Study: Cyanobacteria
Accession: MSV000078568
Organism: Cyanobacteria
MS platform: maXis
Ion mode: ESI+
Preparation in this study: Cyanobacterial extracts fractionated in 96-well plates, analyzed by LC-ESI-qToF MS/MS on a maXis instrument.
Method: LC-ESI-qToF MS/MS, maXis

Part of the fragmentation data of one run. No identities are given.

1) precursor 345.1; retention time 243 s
(107.1, 18),(140.7, 15),(148.1, 16),
(156.1, 15),(191.1, 25),(268.5, 16),
(295.0, 18),(302.5, 17),(345.2, 1000),
(345.4, 17)

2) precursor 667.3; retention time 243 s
(132.7, 49),(136.1, 51),(205.1, 70),
(327.2, 43),(344.9, 43),(345.2, 1000),
(346.2, 316),(347.2, 152),(550.3, 57),
(667.4, 58)

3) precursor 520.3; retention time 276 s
(104.0, 58),(184.1, 285),(258.1, 48),
(281.9, 54),(289.9, 52),(336.5, 48),
(339.2, 58),(432.3, 56),(498.5, 81),
(520.3, 1000)

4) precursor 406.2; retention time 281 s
(178.1, 115),(356.2, 305),(359.9, 91),
(370.2, 248),(371.2, 152),(374.9, 90),
(388.2, 1000),(389.2, 243),(403.3, 109),
(406.2, 170)

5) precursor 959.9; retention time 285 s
(386.5, 65),(429.2, 61),(446.4, 59),
(567.2, 63),(781.2, 61),(790.1, 63),
(819.4, 65),(885.7, 61),(909.3, 57),
(960.0, 1000)

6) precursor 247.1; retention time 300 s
(135.1, 182),(167.0, 82),(177.2, 91),
(187.2, 83),(194.6, 118),(199.0, 82),
(222.4, 83),(247.0, 79),(247.1, 138),
(247.2, 1000)

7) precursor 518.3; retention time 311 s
(104.1, 115),(210.9, 105),(237.1, 123),
(258.6, 123),(414.4, 107),(421.9, 113),
(422.8, 109),(459.3, 153),(505.6, 107),
(518.3, 1000)

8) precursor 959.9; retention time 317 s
(189.1, 95),(248.1, 91),(337.9, 90),
(728.9, 90),(778.8, 93),(779.3, 100),
(790.7, 115),(828.4, 95),(873.7, 97),
(960.0, 1000)

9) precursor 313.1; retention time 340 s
(102.1, 106),(146.6, 124),(226.1, 126),
(250.0, 114),(281.1, 138),(282.4, 108),
(288.9, 156),(302.6, 126),(313.2, 1000),
(313.2, 132)

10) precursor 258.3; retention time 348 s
(147.6, 96),(168.6, 99),(195.9, 92),
(198.9, 117),(207.2, 107),(216.1, 91),
(219.9, 92),(235.9, 104),(256.3, 120),
(258.3, 1000)

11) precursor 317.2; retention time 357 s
(159.5, 64),(163.1, 103),(179.1, 106),
(187.1, 87),(219.1, 68),(263.2, 63),
(315.2, 156),(315.2, 125),(317.2, 151),
(317.2, 1000)

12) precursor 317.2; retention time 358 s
(76.1, 99),(137.1, 87),(178.1, 130),
(179.1, 111),(219.1, 130),(248.1, 87),
(258.3, 86),(283.4, 104),(315.2, 273),
(317.2, 1000)
